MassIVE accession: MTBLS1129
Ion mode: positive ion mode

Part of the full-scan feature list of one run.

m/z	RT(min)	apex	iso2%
673.626	4.12	1.7e5	-
674.621	4.12	1.7e5	-
674.218	4.12	1.6e5	-
565.847	4.12	1.5e5	-
564.854	4.12	1.5e5	-
564.194	4.12	1.3e5	-
665.406	4.12	1.3e5	-
562.182	4.12	1.1e5	-
675.612	4.12	1.1e5	-
573.014	4.12	1.1e5	-
837.274	4.12	1.0e5	-
564.359	4.12	1.0e5	-
569.689	4.12	1.0e5	-
673.229	4.12	9.6e4	-
683.623	4.12	9.3e4	-
556.853	4.12	8.7e4	-
564.033	4.12	8.4e4	-
838.512	4.12	7.7e4	-
572.359	4.13	2.2e5	-
683.223	4.13	1.9e5	-
572.192	4.13	1.9e5	-
682.431	4.13	1.7e5	-
571.537	4.13	1.7e5	-
692.025	4.13	1.7e5	-
682.232	4.13	1.6e5	-
683.420	4.13	1.6e5	-
571.702	4.13	1.6e5	-
683.022	4.13	1.3e5	-
684.419	4.13	1.1e5	-
568.691	4.13	1.1e5	-
576.193	4.13	1.0e5	-
569.520	4.13	9.7e4	-
566.675	4.13	9.4e4	-
682.031	4.13	8.7e4	-
848.278	4.13	8.7e4	-
849.517	4.13	8.2e4	-
574.180	4.13	8.1e4	-
573.524	4.13	8.1e4	-
682.630	4.13	7.9e4	-
574.014	4.13	7.5e4	-
